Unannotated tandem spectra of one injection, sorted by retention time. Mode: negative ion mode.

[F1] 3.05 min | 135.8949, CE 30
{109.942, 100%}
{135.894, 2%}
{66.010, 2%}
{93.021, 1%}
{110.946, 1%}
{108.031, 1%}

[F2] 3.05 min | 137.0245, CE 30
{109.942, 100%}
{111.937, 90%}
{110.946, 6%}
{80.965, 1%}
{137.024, 1%}

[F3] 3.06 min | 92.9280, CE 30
{92.928, 100%}
{66.010, 6%}
{65.014, 6%}
{55.087, 1%}
{88.865, 1%}

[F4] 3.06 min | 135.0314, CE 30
{109.942, 100%}

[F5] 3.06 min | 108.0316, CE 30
{108.031, 100%}
{66.010, 94%}
{65.014, 31%}
{65.999, 31%}

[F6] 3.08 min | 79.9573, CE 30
{79.957, 100%}
{44.690, 7%}

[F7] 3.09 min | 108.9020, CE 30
{108.902, 100%}
{66.010, 44%}
{72.965, 13%}
{65.999, 10%}

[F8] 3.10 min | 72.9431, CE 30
{44.998, 100%}
{72.943, 19%}
{49.695, 5%}
{64.721, 5%}
{47.141, 5%}
{60.691, 5%}

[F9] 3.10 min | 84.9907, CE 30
{84.991, 100%}
{41.999, 11%}
{40.019, 7%}

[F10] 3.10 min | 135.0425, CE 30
{109.942, 100%}
{66.010, 4%}
{135.042, 4%}
{108.032, 2%}
{93.021, 2%}

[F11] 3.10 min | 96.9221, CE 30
{96.922, 100%}
{60.993, 24%}
{78.959, 22%}
{78.967, 16%}
{41.999, 13%}
{77.970, 13%}

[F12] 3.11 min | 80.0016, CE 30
{80.002, 100%}
{79.957, 45%}
{79.018, 25%}
{78.919, 9%}
{78.959, 9%}

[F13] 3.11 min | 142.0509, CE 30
{122.976, 100%}
{70.946, 81%}
{72.943, 61%}
{115.935, 60%}
{142.051, 44%}
{94.981, 23%}
{87.972, 16%}
{124.972, 12%}
{89.969, 10%}
{99.045, 9%}
{53.954, 7%}
{48.060, 6%}

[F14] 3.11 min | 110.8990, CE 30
{41.999, 100%}
{110.899, 62%}
{68.025, 50%}
{41.014, 8%}
{68.014, 8%}

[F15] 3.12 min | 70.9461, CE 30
{70.946, 100%}
{41.998, 3%}
{43.019, 3%}
{62.746, 3%}

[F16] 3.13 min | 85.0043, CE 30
{85.004, 100%}
{41.999, 13%}

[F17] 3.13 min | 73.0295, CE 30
{44.998, 100%}
{73.030, 19%}
{49.436, 5%}
{70.323, 5%}
{70.727, 4%}

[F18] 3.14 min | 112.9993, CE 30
{68.996, 100%}
{41.999, 13%}
{112.999, 8%}
{40.019, 3%}
{70.030, 2%}
{97.986, 1%}

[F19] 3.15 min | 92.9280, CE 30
{92.928, 100%}
{66.010, 10%}
{65.015, 7%}
{63.032, 1%}

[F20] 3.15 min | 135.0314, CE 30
{109.942, 100%}

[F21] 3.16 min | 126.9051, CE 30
{126.905, 100%}
{41.999, 51%}
{99.995, 25%}
{72.943, 23%}
{70.946, 15%}
{83.025, 13%}

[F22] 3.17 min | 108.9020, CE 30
{108.902, 100%}
{66.010, 65%}
{104.088, 13%}

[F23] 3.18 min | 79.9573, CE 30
{79.958, 100%}
{47.139, 12%}

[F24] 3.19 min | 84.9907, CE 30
{84.991, 100%}
{41.999, 13%}
{57.993, 7%}

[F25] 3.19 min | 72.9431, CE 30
{44.998, 100%}
{72.943, 24%}
{46.679, 7%}
{66.372, 6%}

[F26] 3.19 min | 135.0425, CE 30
{109.942, 100%}
{135.042, 7%}
{66.010, 5%}
{93.021, 5%}
{108.032, 4%}

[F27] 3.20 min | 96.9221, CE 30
{96.922, 100%}
{78.959, 30%}
{78.967, 18%}
{60.993, 18%}
{41.999, 15%}
{52.932, 8%}

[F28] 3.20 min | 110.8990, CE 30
{41.999, 100%}
{110.899, 52%}
{68.026, 37%}
{58.979, 12%}

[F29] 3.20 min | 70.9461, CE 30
{70.946, 100%}
{50.381, 18%}

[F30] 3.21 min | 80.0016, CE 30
{79.957, 100%}
{80.002, 86%}
{79.018, 26%}
{79.012, 7%}

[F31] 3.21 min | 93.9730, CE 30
{76.970, 100%}
{93.973, 82%}
{66.010, 45%}
{65.014, 22%}
{45.070, 6%}

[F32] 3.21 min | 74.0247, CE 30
{44.998, 100%}
{74.025, 52%}
{48.066, 14%}
{56.738, 13%}
{55.282, 13%}
{41.604, 13%}

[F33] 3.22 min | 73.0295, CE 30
{44.998, 100%}
{73.029, 51%}
{61.900, 12%}
{50.387, 9%}
{64.469, 9%}
{46.550, 8%}
{40.885, 8%}

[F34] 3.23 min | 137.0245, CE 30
{80.965, 100%}
{79.957, 64%}
{109.942, 35%}
{111.937, 32%}
{119.976, 14%}
{93.973, 12%}
{120.984, 10%}
{89.965, 2%}
{93.046, 2%}
{110.946, 2%}
{137.024, 1%}
{66.010, 1%}
{93.021, 1%}

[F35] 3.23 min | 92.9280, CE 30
{92.928, 100%}
{66.010, 11%}
{65.015, 10%}
{64.978, 1%}
{59.006, 1%}
{63.975, 1%}

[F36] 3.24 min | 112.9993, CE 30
{68.996, 100%}
{41.999, 22%}
{113.000, 12%}
{40.019, 4%}
{70.030, 2%}
{41.015, 1%}
{58.045, 1%}
{69.035, 1%}
{67.022, 1%}

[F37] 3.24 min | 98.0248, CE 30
{98.025, 100%}
{41.999, 16%}

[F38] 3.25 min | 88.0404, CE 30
{43.019, 100%}
{44.014, 90%}
{88.040, 36%}
{41.999, 35%}

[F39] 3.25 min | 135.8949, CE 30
{109.942, 100%}
{135.895, 6%}
{93.021, 5%}
{66.010, 4%}
{108.032, 2%}

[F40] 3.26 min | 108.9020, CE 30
{108.902, 100%}
{66.010, 30%}
{45.991, 12%}

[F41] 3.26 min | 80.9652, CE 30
{80.965, 100%}
{56.968, 1%}

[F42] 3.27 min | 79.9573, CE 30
{79.957, 100%}
{63.963, 2%}
{49.874, 1%}

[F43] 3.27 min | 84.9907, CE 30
{84.991, 100%}
{41.998, 10%}

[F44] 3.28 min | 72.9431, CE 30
{44.998, 100%}
{72.943, 31%}
{70.912, 9%}
{55.517, 8%}
{66.923, 7%}

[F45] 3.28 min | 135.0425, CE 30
{109.942, 100%}
{135.042, 11%}
{66.010, 8%}
{93.021, 6%}
{108.031, 5%}

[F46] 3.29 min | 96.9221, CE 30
{96.922, 100%}
{78.959, 47%}
{77.970, 20%}
{60.993, 17%}
{41.999, 13%}
{78.967, 12%}
{76.061, 9%}
{93.978, 8%}

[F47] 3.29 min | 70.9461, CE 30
{70.946, 100%}
{49.437, 18%}
{65.784, 17%}
{58.150, 17%}
{54.201, 16%}

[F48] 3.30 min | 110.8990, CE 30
{41.998, 100%}
{110.899, 51%}
{68.025, 42%}
{67.030, 13%}
{71.898, 8%}

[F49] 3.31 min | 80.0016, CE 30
{80.002, 100%}
{61.704, 5%}

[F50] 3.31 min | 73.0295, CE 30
{44.998, 100%}
{73.030, 40%}
{57.213, 8%}

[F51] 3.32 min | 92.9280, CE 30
{92.928, 100%}
{66.010, 10%}
{65.014, 9%}
{70.085, 1%}

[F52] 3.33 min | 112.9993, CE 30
{68.996, 100%}
{41.999, 18%}
{112.999, 11%}
{40.019, 2%}

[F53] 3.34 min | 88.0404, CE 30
{43.019, 100%}
{44.014, 91%}
{41.999, 31%}
{88.040, 29%}
{68.054, 23%}

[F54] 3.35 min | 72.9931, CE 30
{72.993, 100%}
{44.998, 26%}

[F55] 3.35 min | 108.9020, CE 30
{108.902, 100%}
{66.010, 56%}
{56.036, 15%}
{57.995, 15%}

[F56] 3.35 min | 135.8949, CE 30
{109.942, 100%}
{135.895, 7%}
{93.021, 6%}
{66.010, 6%}
{108.032, 5%}

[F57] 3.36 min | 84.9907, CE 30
{84.991, 100%}
{41.998, 13%}
{80.982, 5%}

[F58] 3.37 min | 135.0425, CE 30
{109.942, 100%}
{135.042, 11%}
{66.010, 10%}
{93.021, 7%}
{108.032, 5%}
{107.036, 1%}
{41.998, 1%}

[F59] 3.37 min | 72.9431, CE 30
{44.998, 100%}
{72.943, 47%}
{48.746, 8%}
{69.506, 7%}

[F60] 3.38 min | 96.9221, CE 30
{96.922, 100%}
{78.959, 53%}
{41.999, 27%}
{78.967, 22%}
{60.993, 17%}
{77.970, 14%}

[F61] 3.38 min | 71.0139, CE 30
{70.946, 100%}
{71.014, 38%}

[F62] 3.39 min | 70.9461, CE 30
{70.946, 100%}
{49.072, 12%}
{46.963, 12%}
{40.104, 11%}
{53.753, 11%}

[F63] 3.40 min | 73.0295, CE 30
{44.998, 100%}
{73.030, 70%}

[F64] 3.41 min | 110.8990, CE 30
{41.999, 100%}
{110.899, 73%}
{68.026, 57%}
{67.030, 20%}
{104.059, 13%}

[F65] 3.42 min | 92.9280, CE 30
{92.928, 100%}
{66.010, 11%}
{65.014, 9%}

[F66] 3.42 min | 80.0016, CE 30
{80.002, 100%}
{56.950, 6%}

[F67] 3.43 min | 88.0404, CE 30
{44.014, 100%}
{43.019, 96%}
{88.040, 53%}
{41.999, 47%}

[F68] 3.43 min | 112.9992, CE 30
{68.996, 100%}
{41.999, 16%}
{112.999, 10%}
{40.019, 3%}

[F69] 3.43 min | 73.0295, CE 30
{41.306, 100%}
{52.199, 86%}

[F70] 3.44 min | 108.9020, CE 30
{108.902, 100%}
{66.010, 54%}
{85.901, 12%}

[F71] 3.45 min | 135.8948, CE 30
{109.942, 100%}
{135.895, 11%}
{66.010, 7%}
{93.021, 7%}
{108.032, 5%}
{110.946, 2%}

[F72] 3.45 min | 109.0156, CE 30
{109.016, 100%}
{66.010, 41%}

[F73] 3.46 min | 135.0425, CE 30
{109.942, 100%}
{135.042, 16%}
{66.010, 13%}
{93.021, 10%}
{108.032, 8%}
{107.036, 2%}
{107.024, 2%}
{65.015, 1%}

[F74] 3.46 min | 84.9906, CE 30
{84.991, 100%}
{41.999, 13%}

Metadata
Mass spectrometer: Thermo Orbitrap Exploris 120
Study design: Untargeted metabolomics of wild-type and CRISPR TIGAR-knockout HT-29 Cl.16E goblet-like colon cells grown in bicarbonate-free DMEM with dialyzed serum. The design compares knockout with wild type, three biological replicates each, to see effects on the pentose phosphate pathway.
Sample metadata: run type: pooled QC; chromatography: HILIC; ACQUITY UPLC BEH Amide (150 x 2.1 mm, 1.7 μm); material: Tumor cells
Project: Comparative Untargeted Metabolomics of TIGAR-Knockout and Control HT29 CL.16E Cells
